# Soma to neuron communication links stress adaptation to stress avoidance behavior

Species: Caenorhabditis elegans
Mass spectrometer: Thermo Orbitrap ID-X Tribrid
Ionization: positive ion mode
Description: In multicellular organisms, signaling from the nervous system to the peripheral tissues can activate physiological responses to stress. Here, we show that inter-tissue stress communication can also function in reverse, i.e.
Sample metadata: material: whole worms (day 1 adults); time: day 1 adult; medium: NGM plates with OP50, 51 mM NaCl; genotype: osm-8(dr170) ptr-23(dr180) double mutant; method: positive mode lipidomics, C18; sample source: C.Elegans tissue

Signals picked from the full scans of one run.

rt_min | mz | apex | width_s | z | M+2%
16.31 | 966.7721 | 7.5e5 | 8 | 1 | -
16.31 | 800.6531 | 6.3e5 | 8 | 1 | -
16.31 | 704.5599 | 4.8e5 | 9 | - | -
16.31 | 770.6066 | 2.3e5 | 6 | - | -
16.31 | 884.6738 | 1.6e5 | 12 | - | -
16.31 | 858.6758 | 1.5e5 | 6 | - | -
16.31 | 899.7299 | 1.5e5 | 9 | - | -
16.31 | 341.1572 | 1.5e5 | 24 | - | -
16.33 | 610.5403 | 1.8e6 | 6 | 1 | -
16.33 | 724.4889 | 1.6e6 | 8 | 1 | -
16.33 | 633.6161 | 9.5e5 | 8 | - | -
16.33 | 790.6322 | 5.8e5 | 8 | 1 | -
16.33 | 1198.0905 | 3.9e5 | 6 | - | -
16.33 | 299.2579 | 3.1e5 | 6 | - | -
16.33 | 768.5915 | 2.9e5 | 11 | 1 | -
16.33 | 575.5036 | 2.9e5 | 6 | - | -
16.33 | 346.3332 | 2.2e5 | 6 | - | -
16.33 | 638.5356 | 1.7e5 | 11 | - | -
16.36 | 662.5724 | 1.5e6 | 8 | 1 | 12
16.36 | 1488.1735 | 1.0e6 | 6 | 1 | 47
16.36 | 766.5721 | 8.6e5 | 8 | 1 | -
16.36 | 674.5720 | 7.4e5 | 9 | 1 | -
16.36 | 844.6417 | 6.8e5 | 6 | 1 | -
16.36 | 852.6481 | 3.9e5 | 8 | 1 | -
16.36 | 604.5784 | 3.6e5 | 6 | - | -
16.36 | 690.6037 | 3.1e5 | 8 | 1 | -
16.36 | 588.5581 | 2.5e5 | 6 | - | -
16.36 | 850.6296 | 1.9e5 | 11 | 1 | -
16.36 | 667.5279 | 1.9e5 | 11 | - | -
16.36 | 845.7110 | 1.7e5 | 11 | - | -
16.39 | 1462.1578 | 8.8e5 | 8 | 1 | 49
16.39 | 860.6850 | 5.8e5 | 8 | - | -
16.39 | 810.6012 | 4.6e5 | 6 | 1 | -
16.39 | 832.6919 | 2.8e5 | 9 | - | -
16.39 | 886.7001 | 1.8e5 | 8 | - | -
16.41 | 1436.1421 | 5.8e5 | 6 | 1 | -
16.41 | 824.6137 | 5.3e5 | 9 | 1 | -
16.41 | 796.6192 | 2.8e5 | 9 | 1 | -
16.41 | 761.6169 | 2.6e5 | 8 | - | -
16.44 | 740.5825 | 1.3e6 | 6 | 1 | -
16.44 | 787.6686 | 8.9e5 | 8 | 1 | -
16.44 | 740.5568 | 7.4e5 | 8 | - | -
16.44 | 768.6135 | 6.6e5 | 6 | 1 | -
16.44 | 745.5382 | 2.2e5 | 6 | - | -
16.46 | 983.7280 | 1.7e5 | 6 | - | -
16.51 | 822.6010 | 1.3e6 | 6 | 1 | -
16.51 | 683.5821 | 1.2e6 | 8 | 1 | -
16.51 | 784.7026 | 1.1e6 | 6 | 1 | -
16.51 | 770.6523 | 7.2e5 | 6 | 1 | -
16.51 | 648.5564 | 2.3e5 | 9 | - | -
16.54 | 586.5407 | 1.2e6 | 6 | - | -
16.54 | 726.6245 | 1.0e6 | 8 | 1 | -
16.54 | 511.5086 | 1.0e6 | 8 | - | -
16.54 | 1413.1495 | 7.8e5 | 5 | - | -
16.54 | 580.5665 | 5.1e5 | 8 | 1 | -
16.54 | 1474.1576 | 4.7e5 | 6 | 1 | -
16.54 | 433.4769 | 1.5e5 | 6 | - | -
16.56 | 800.6589 | 1.0e6 | 9 | 1 | -
16.56 | 871.6980 | 8.5e5 | 6 | 1 | -
16.56 | 772.6300 | 6.0e5 | 6 | - | -
16.56 | 840.6464 | 4.4e5 | 8 | 1 | -
16.56 | 655.6346 | 4.4e5 | 6 | 1 | -
16.56 | 702.5673 | 4.0e5 | 8 | 1 | 82
16.56 | 899.7292 | 3.5e5 | 6 | - | -
16.56 | 1491.1556 | 2.7e5 | 8 | - | -
16.56 | 341.1960 | 1.7e5 | 69 | - | -
16.59 | 790.6320 | 9.9e5 | 8 | 1 | 15
16.59 | 1340.1449 | 6.4e5 | 6 | 1 | -
16.59 | 831.6946 | 6.3e5 | 9 | 1 | -
16.59 | 632.5591 | 5.6e5 | 8 | 1 | -
16.59 | 668.6304 | 5.5e5 | 6 | - | -
16.59 | 788.6281 | 2.0e5 | 8 | - | -
16.59 | 408.2229 | 1.6e5 | 101 | - | -
16.59 | 589.5554 | 1.5e5 | 6 | - | -
16.61 | 770.6063 | 9.2e5 | 8 | 1 | -
16.61 | 798.6007 | 7.0e5 | 8 | 1 | -
16.61 | 568.5299 | 6.3e5 | 6 | - | -
16.61 | 465.4666 | 5.1e5 | 6 | - | -
16.61 | 768.5899 | 4.7e5 | 8 | 1 | -
16.61 | 846.6587 | 4.5e5 | 6 | 1 | -
16.61 | 1482.1237 | 2.9e5 | 8 | 1 | -
16.61 | 405.4454 | 2.8e5 | 6 | - | -
16.61 | 253.1799 | 1.7e5 | 166 | - | -
16.61 | 272.1494 | 1.6e5 | 209 | - | -
16.64 | 547.4697 | 1.5e6 | 8 | 1 | -
16.64 | 612.5939 | 7.8e5 | 9 | 1 | -
16.64 | 652.5879 | 5.5e5 | 8 | 1 | -
16.64 | 629.5121 | 5.4e5 | 9 | 1 | -
16.64 | 786.2529 | 3.8e5 | 6 | - | -
16.64 | 598.5408 | 2.1e5 | 8 | - | -
16.64 | 339.2893 | 1.8e5 | 9 | - | -
16.64 | 360.2019 | 1.8e5 | 221 | - | -
16.64 | 325.2737 | 1.6e5 | 9 | - | -
16.66 | 756.6711 | 5.9e5 | 6 | 1 | -
16.69 | 664.5852 | 8.6e5 | 6 | 1 | -
16.69 | 478.3892 | 6.4e5 | 12 | 1 | -
16.69 | 687.6611 | 4.4e5 | 8 | 1 | -
16.69 | 750.5582 | 4.3e5 | 12 | - | -
16.69 | 809.6509 | 3.8e5 | 8 | 1 | -
16.69 | 843.6946 | 2.6e5 | 11 | 1 | -
16.69 | 866.6627 | 2.1e5 | 12 | 1 | -
16.72 | 565.5669 | 9.4e5 | 8 | 1 | -
16.72 | 674.5720 | 8.3e5 | 8 | 1 | -
16.72 | 832.6869 | 8.2e5 | 6 | 1 | -
16.72 | 610.6246 | 6.4e5 | 6 | - | -
16.72 | 804.6114 | 3.6e5 | 8 | 1 | -
16.72 | 652.6716 | 3.3e5 | 6 | - | -
16.72 | 810.6011 | 3.0e5 | 6 | 1 | -
16.74 | 766.5982 | 9.8e5 | 6 | 1 | -
16.74 | 786.6009 | 7.3e5 | 8 | 1 | -
16.74 | 1024.7328 | 6.4e5 | 6 | 1 | 43
16.74 | 776.5801 | 5.6e5 | 9 | 1 | -
16.74 | 794.6291 | 4.5e5 | 6 | 1 | -
16.74 | 842.6627 | 3.7e5 | 9 | 1 | -
16.74 | 589.5191 | 3.3e5 | 6 | - | -
16.74 | 821.6983 | 3.2e5 | 12 | - | -
16.74 | 623.6201 | 2.1e5 | 6 | - | -
16.77 | 746.6060 | 1.7e6 | 6 | 1 | -
16.77 | 849.7056 | 1.1e6 | 8 | 1 | 17
16.77 | 540.5351 | 9.7e5 | 8 | 1 | -
16.77 | 817.6070 | 1.8e5 | 11 | 1 | -
16.77 | 782.5675 | 1.6e5 | 8 | - | -
16.79 | 782.6497 | 5.9e5 | 8 | 1 | -
16.79 | 1492.1672 | 5.7e5 | 8 | 1 | 60
16.79 | 706.5747 | 5.5e5 | 8 | 1 | -
16.79 | 1488.1718 | 5.5e5 | 8 | 1 | 46
16.79 | 845.7184 | 3.1e5 | 8 | 1 | -
16.79 | 662.5716 | 3.0e5 | 6 | 1 | -
16.79 | 822.6423 | 2.6e5 | 8 | - | -
16.82 | 754.5720 | 1.4e6 | 11 | 1 | -
16.82 | 833.7109 | 3.9e5 | 9 | 1 | -
16.82 | 874.7007 | 3.1e5 | 8 | - | -
16.82 | 786.6363 | 2.7e5 | 8 | - | -
16.82 | 733.5503 | 2.3e5 | 8 | - | -
16.82 | 591.5704 | 2.3e5 | 6 | - | -
16.82 | 878.6642 | 2.0e5 | 6 | - | -
16.82 | 762.6370 | 2.0e5 | 6 | - | -
16.82 | 777.6489 | 1.9e5 | 8 | - | -
16.84 | 548.5039 | 4.5e5 | 8 | - | -
16.84 | 652.5512 | 2.8e5 | 12 | 1 | -
16.84 | 549.5072 | 2.8e5 | 6 | - | -
16.84 | 817.6285 | 2.6e5 | 6 | - | -
16.84 | 875.7323 | 2.4e5 | 6 | 1 | -
16.84 | 716.5825 | 2.4e5 | 12 | 1 | -
16.84 | 1486.1536 | 2.1e5 | 8 | 1 | -
16.84 | 848.6859 | 1.6e5 | 6 | - | -
16.87 | 839.6609 | 8.4e5 | 11 | 1 | 16
16.89 | 798.6014 | 3.7e5 | 6 | 1 | -
16.92 | 674.5720 | 6.5e5 | 6 | 1 | -
16.92 | 745.6216 | 3.7e5 | 8 | - | -
16.94 | 854.6663 | 6.6e5 | 11 | 1 | -
16.94 | 884.6740 | 4.6e5 | 6 | 1 | -
16.94 | 678.6035 | 3.3e5 | 8 | - | -
16.94 | 877.7452 | 2.9e5 | 11 | - | -
16.94 | 748.5855 | 2.4e5 | 6 | - | -
16.97 | 650.5721 | 1.5e6 | 9 | 1 | 11
16.97 | 772.6665 | 3.9e5 | 6 | - | -
16.97 | 678.5669 | 2.9e5 | 12 | 1 | -
16.97 | 655.5276 | 2.7e5 | 11 | 1 | -
16.99 | 624.5928 | 1.0e6 | 6 | 1 | -
16.99 | 824.6165 | 4.5e5 | 8 | 1 | -
16.99 | 606.5821 | 3.9e5 | 8 | - | -
16.99 | 866.6632 | 3.8e5 | 6 | 1 | -
16.99 | 872.6733 | 1.9e5 | 6 | - | -
17.02 | 643.5274 | 8.1e5 | 11 | 1 | -
17.02 | 666.6035 | 5.8e5 | 9 | 1 | -
17.02 | 780.5878 | 4.7e5 | 6 | 1 | -
17.02 | 1132.9753 | 3.6e5 | 6 | - | -
17.02 | 339.2892 | 3.1e5 | 8 | - | -
17.02 | 577.4804 | 3.0e5 | 6 | - | -
17.02 | 844.6449 | 2.7e5 | 6 | - | -
17.02 | 659.4842 | 2.3e5 | 6 | - | -
17.02 | 845.7103 | 1.6e5 | 6 | - | -
17.05 | 612.5563 | 9.5e5 | 9 | 1 | -
17.05 | 775.6322 | 6.4e5 | 8 | 1 | -
17.05 | 450.4307 | 4.3e5 | 8 | - | -
17.05 | 742.5984 | 3.9e5 | 6 | - | -
17.05 | 617.5117 | 3.2e5 | 9 | 1 | -
17.05 | 786.6367 | 1.5e5 | 6 | - | -
17.07 | 728.5826 | 1.2e6 | 8 | 1 | -
17.07 | 756.6135 | 5.2e5 | 6 | - | -
17.07 | 788.6530 | 3.8e5 | 9 | 1 | -
17.07 | 800.6174 | 2.0e5 | 14 | 1 | -
17.07 | 294.1912 | 1.7e5 | 20 | - | -
17.07 | 582.5819 | 1.7e5 | 6 | - | -
17.10 | 656.6190 | 5.3e5 | 6 | - | -
17.12 | 662.5720 | 1.8e6 | 6 | 1 | -
17.12 | 690.6034 | 4.1e5 | 6 | - | -
17.12 | 667.5272 | 3.6e5 | 6 | - | -
17.12 | 640.5518 | 2.3e5 | 11 | 1 | -
17.12 | 770.6064 | 1.9e5 | 8 | - | -
17.12 | 603.5344 | 1.9e5 | 11 | - | -
17.15 | 886.6896 | 3.7e5 | 8 | 1 | -
17.15 | 577.5191 | 1.5e5 | 6 | - | -
17.17 | 766.5719 | 5.0e5 | 8 | 1 | -
17.17 | 947.7300 | 4.7e5 | 6 | - | -
17.17 | 796.6655 | 4.5e5 | 6 | - | -
17.17 | 652.5519 | 3.8e5 | 6 | - | -
17.17 | 681.6868 | 2.3e5 | 6 | - | -
17.20 | 720.5903 | 1.7e6 | 8 | 1 | -
17.20 | 842.6631 | 1.1e6 | 9 | 1 | 15
17.20 | 576.5717 | 9.1e5 | 6 | 1 | -
17.20 | 627.6123 | 6.6e5 | 6 | - | -
17.20 | 789.6843 | 6.6e5 | 8 | 1 | -
17.20 | 812.6163 | 5.3e5 | 9 | 1 | -
17.20 | 616.5640 | 3.5e5 | 6 | - | -
17.20 | 379.2160 | 1.6e5 | 175 | - | -
17.20 | 454.2647 | 1.6e5 | 202 | - | -
17.22 | 711.6974 | 1.2e6 | 6 | 1 | -
17.22 | 748.6142 | 1.1e6 | 8 | 1 | -
17.22 | 686.5929 | 1.1e6 | 11 | 1 | -
17.22 | 682.6454 | 9.6e5 | 6 | 1 | -
17.22 | 1371.1956 | 7.0e5 | 6 | 1 | -
17.22 | 804.6477 | 5.9e5 | 9 | 1 | -
17.22 | 1368.1763 | 5.6e5 | 6 | 1 | 58
17.22 | 725.7131 | 5.5e5 | 6 | 1 | -
17.22 | 707.6188 | 5.2e5 | 8 | - | -
17.22 | 725.6288 | 5.0e5 | 5 | - | -
17.22 | 1270.1601 | 4.3e5 | 8 | 1 | -
17.22 | 1394.2714 | 4.1e5 | 9 | 1 | -
17.22 | 535.5450 | 3.9e5 | 5 | - | -
17.22 | 798.7182 | 3.7e5 | 6 | - | -
17.22 | 664.5878 | 3.5e5 | 11 | - | -
17.22 | 784.7029 | 2.9e5 | 6 | - | -
17.22 | 267.1592 | 2.1e5 | 236 | - | -
17.22 | 697.6828 | 2.0e5 | 6 | - | -
17.25 | 826.7495 | 6.9e5 | 8 | 1 | -
17.25 | 676.5874 | 4.8e5 | 9 | 1 | -
17.25 | 651.5559 | 4.2e5 | 8 | - | -
17.25 | 712.6088 | 1.6e5 | 8 | - | -
17.28 | 819.6952 | 3.8e5 | 8 | 1 | -
17.28 | 669.5666 | 3.5e5 | 9 | 1 | -
17.28 | 788.6528 | 3.5e5 | 9 | - | -
17.28 | 714.6243 | 2.7e5 | 12 | - | -
17.28 | 691.5485 | 2.0e5 | 14 | 1 | -
17.30 | 824.6168 | 3.9e5 | 6 | - | -
17.33 | 846.7024 | 7.7e5 | 6 | - | -
17.33 | 823.6662 | 4.5e5 | 6 | 1 | -
17.33 | 678.6005 | 3.2e5 | 5 | - | -
17.33 | 927.7603 | 2.2e5 | 6 | - | -
17.35 | 712.6451 | 1.5e6 | 6 | 1 | -
17.35 | 798.7546 | 6.4e5 | 6 | 1 | -
17.35 | 525.5606 | 5.4e5 | 6 | 1 | -
17.35 | 770.7229 | 4.2e5 | 6 | - | -
17.35 | 753.6713 | 3.7e5 | 6 | 1 | -
17.35 | 756.7083 | 3.0e5 | 6 | - | -
17.35 | 884.6879 | 2.3e5 | 6 | - | -
17.35 | 760.6221 | 2.0e5 | 5 | - | -
17.38 | 863.7211 | 5.9e5 | 9 | - | -
17.38 | 770.6058 | 4.9e5 | 6 | 1 | -
17.38 | 692.5823 | 2.5e5 | 6 | - | -
17.40 | 796.6657 | 1.3e6 | 8 | 1 | 15
17.40 | 836.6584 | 1.1e6 | 8 | 1 | -
17.40 | 859.7345 | 9.3e5 | 8 | 1 | 17
17.40 | 770.6293 | 8.4e5 | 6 | 1 | -
17.43 | 539.5400 | 1.6e6 | 8 | 1 | -
17.43 | 830.6635 | 1.3e6 | 9 | - | -
17.43 | 626.5721 | 6.3e5 | 8 | 1 | -
17.43 | 768.5877 | 3.5e5 | 9 | - | -
17.43 | 732.6137 | 1.9e5 | 6 | 1 | -
17.45 | 584.5979 | 5.4e5 | 8 | - | -
17.45 | 853.6765 | 4.7e5 | 8 | 1 | -
17.45 | 800.6603 | 4.1e5 | 6 | 1 | -
17.45 | 804.6476 | 3.6e5 | 9 | - | -
17.45 | 704.5826 | 3.6e5 | 8 | 1 | -
17.45 | 449.3378 | 1.7e5 | 70 | 1 | -
17.48 | 941.7768 | 3.2e5 | 6 | 1 | -
17.48 | 756.6706 | 2.9e5 | 6 | - | -
17.48 | 913.7445 | 2.6e5 | 8 | 1 | -
17.48 | 654.5671 | 2.2e5 | 6 | - | -
17.48 | 822.5985 | 2.1e5 | 6 | - | -
17.48 | 983.8236 | 2.1e5 | 6 | - | -
17.48 | 414.2697 | 2.0e5 | 172 | - | -
17.48 | 784.7039 | 1.9e5 | 6 | - | -
17.50 | 638.5721 | 1.2e6 | 8 | 1 | -
17.50 | 762.6009 | 3.7e5 | 6 | - | -
17.50 | 868.6811 | 3.6e5 | 9 | 1 | -
17.50 | 643.5275 | 3.2e5 | 11 | 1 | -
17.50 | 666.6037 | 1.9e5 | 9 | - | -
17.53 | 436.3422 | 1.8e6 | 157 | - | -
17.53 | 759.6375 | 4.2e5 | 8 | 1 | -
17.55 | 769.5864 | 1.2e6 | 6 | 1 | -
17.55 | 686.5932 | 7.0e5 | 8 | 1 | -
17.55 | 714.6249 | 3.3e5 | 6 | 1 | -
17.55 | 669.5665 | 2.8e5 | 6 | - | -
17.55 | 768.6136 | 2.7e5 | 8 | - | -
17.55 | 691.5485 | 2.7e5 | 8 | 1 | -
17.58 | 620.5978 | 1.0e6 | 8 | - | -
17.58 | 772.6215 | 5.9e5 | 9 | 1 | -
17.60 | 666.5671 | 9.7e5 | 8 | 1 | -
17.60 | 832.2409 | 7.4e5 | 6 | 1 | -
17.60 | 694.5986 | 6.0e5 | 8 | 1 | -
17.60 | 718.5982 | 5.6e5 | 8 | 1 | -
17.60 | 768.5880 | 5.6e5 | 6 | - | -
17.60 | 730.5984 | 2.2e5 | 8 | - | -
17.63 | 831.6671 | 7.0e5 | 9 | 1 | -
17.63 | 664.5879 | 3.5e5 | 9 | 1 | -
17.66 | 800.6613 | 1.8e6 | 6 | 1 | 18
17.66 | 596.5980 | 8.9e5 | 6 | 1 | -
17.66 | 841.6878 | 5.9e5 | 6 | - | -
17.66 | 870.7396 | 5.7e5 | 6 | - | -
17.66 | 805.6167 | 4.8e5 | 6 | - | -
17.68 | 815.7004 | 9.5e5 | 8 | 1 | -
17.68 | 798.7186 | 9.1e5 | 5 | 1 | -
17.68 | 733.5953 | 7.1e5 | 8 | 1 | 12
17.68 | 784.6239 | 5.3e5 | 6 | 1 | -
17.68 | 812.7341 | 3.5e5 | 6 | - | -
17.68 | 692.6170 | 2.9e5 | 8 | - | -
17.71 | 769.6667 | 1.0e6 | 8 | - | -
17.71 | 626.6085 | 4.8e5 | 6 | - | -
17.71 | 784.7029 | 3.3e5 | 8 | 1 | -
17.71 | 810.5988 | 2.2e5 | 6 | - | -
17.73 | 826.6324 | 5.3e5 | 8 | 1 | 20
17.73 | 780.5884 | 1.9e5 | 8 | - | -
17.76 | 1052.7643 | 4.4e5 | 6 | - | -
17.76 | 692.5827 | 2.5e5 | 17 | - | -
17.78 | 695.7026 | 1.5e6 | 6 | 1 | 12
17.78 | 666.6511 | 1.5e6 | 6 | 1 | -
17.78 | 653.6558 | 1.1e6 | 6 | 1 | -
17.78 | 803.7004 | 1.0e6 | 9 | 1 | 15
17.78 | 683.6662 | 8.8e5 | 8 | 1 | -
17.78 | 709.7185 | 5.7e5 | 6 | 1 | -
17.78 | 818.6635 | 2.1e5 | 6 | 1 | -
17.78 | 424.2543 | 1.8e5 | 98 | - | -
17.81 | 660.5904 | 1.7e6 | 8 | 1 | -
17.81 | 725.7134 | 6.0e5 | 6 | 1 | -
17.81 | 744.5923 | 2.6e5 | 8 | - | -
17.83 | 860.7183 | 5.3e5 | 6 | - | -
17.83 | 657.5431 | 5.3e5 | 8 | 1 | -
17.83 | 680.6189 | 4.1e5 | 8 | 1 | -
17.83 | 730.5982 | 3.3e5 | 9 | 1 | -
17.83 | 758.6291 | 2.1e5 | 8 | 1 | -
17.83 | 772.6450 | 2.0e5 | 9 | - | -
17.86 | 654.5671 | 4.7e5 | 8 | - | -
17.86 | 682.5990 | 2.7e5 | 6 | - | -
17.86 | 626.5723 | 2.1e5 | 8 | - | -
17.88 | 692.6164 | 9.2e5 | 6 | 1 | -
17.88 | 715.6925 | 6.7e5 | 6 | - | -
17.88 | 728.6402 | 5.0e5 | 8 | 1 | -
17.88 | 756.6714 | 4.9e5 | 6 | - | -
17.88 | 493.4982 | 4.2e5 | 6 | - | -
17.88 | 796.6239 | 4.1e5 | 6 | - | -
17.91 | 760.6215 | 1.6e6 | 8 | 1 | 11
17.91 | 680.5824 | 1.3e6 | 8 | 1 | -
17.91 | 654.6398 | 9.8e5 | 6 | 1 | -
17.91 | 596.5615 | 9.2e5 | 6 | 1 | -
17.91 | 850.6742 | 6.1e5 | 6 | 1 | -
17.91 | 708.6141 | 5.5e5 | 8 | 1 | -
17.91 | 877.7367 | 4.7e5 | 8 | 1 | -
17.91 | 810.6812 | 4.6e5 | 6 | - | -
17.91 | 744.6138 | 4.6e5 | 11 | 1 | -
17.91 | 860.6766 | 2.8e5 | 6 | - | -
17.91 | 617.5498 | 1.9e5 | 8 | - | -
17.99 | 844.6788 | 8.5e5 | 9 | 1 | 11
17.99 | 867.6923 | 5.5e5 | 8 | 1 | -
17.99 | 350.2174 | 4.2e5 | 155 | - | -
17.99 | 593.5980 | 3.8e5 | 6 | - | -
17.99 | 818.6635 | 3.6e5 | 8 | 1 | -
17.99 | 814.6322 | 3.5e5 | 8 | 1 | -
17.99 | 678.6031 | 2.3e5 | 6 | 1 | -
17.99 | 316.2119 | 2.3e5 | 321 | - | -
17.99 | 290.1963 | 1.8e5 | 84 | - | -
17.99 | 433.2545 | 1.7e5 | 11 | - | -
18.01 | 860.7182 | 1.4e6 | 6 | 1 | 15
18.01 | 346.2225 | 4.8e5 | 181 | - | -
18.01 | 882.6997 | 3.2e5 | 6 | - | -
18.01 | 421.2546 | 1.5e5 | 37 | - | -
18.04 | 773.6519 | 1.6e5 | 11 | 1 | -
18.06 | 786.6399 | 1.9e5 | 9 | - | -
18.11 | 734.6296 | 1.0e6 | 8 | 1 | -
18.11 | 697.6818 | 8.0e5 | 6 | - | -
18.11 | 437.3456 | 5.6e5 | 155 | - | -
18.14 | 756.6135 | 1.1e6 | 6 | 1 | -
18.14 | 568.5665 | 3.9e5 | 8 | 1 | -
18.16 | 727.5662 | 1.6e6 | 6 | 1 | -
18.16 | 640.5878 | 1.5e6 | 8 | 1 | -
18.16 | 785.6190 | 1.4e6 | 6 | 1 | -
18.16 | 770.6088 | 6.0e5 | 6 | 1 | -
18.16 | 814.6713 | 4.4e5 | 8 | 1 | -
18.16 | 645.5434 | 3.2e5 | 9 | 1 | -
18.16 | 668.6196 | 2.0e5 | 8 | - | -
18.19 | 842.7079 | 1.5e6 | 8 | 1 | -
18.19 | 840.7650 | 1.1e6 | 6 | - | -
18.19 | 796.7027 | 7.1e5 | 6 | - | -
18.19 | 776.6455 | 6.3e5 | 6 | - | -
18.19 | 628.5879 | 5.9e5 | 6 | - | -
18.19 | 811.7135 | 5.4e5 | 6 | - | -
18.19 | 854.7807 | 4.8e5 | 6 | - | -
18.19 | 306.1912 | 3.1e5 | 171 | - | -
18.19 | 632.5955 | 2.8e5 | 6 | - | -
18.19 | 824.6141 | 2.2e5 | 6 | - | -
18.19 | 300.1806 | 2.0e5 | 146 | - | -
18.21 | 696.6144 | 8.3e5 | 8 | 1 | -
18.21 | 694.5982 | 8.0e5 | 6 | 1 | -
18.21 | 436.2542 | 2.9e5 | 241 | - | -
18.21 | 368.2280 | 2.0e5 | 69 | - | -
18.21 | 614.5724 | 1.9e5 | 6 | - | -
18.21 | 536.3431 | 1.6e5 | 20 | - | -
18.21 | 480.2804 | 1.6e5 | 230 | - | -
18.21 | 605.5499 | 1.6e5 | 6 | - | -
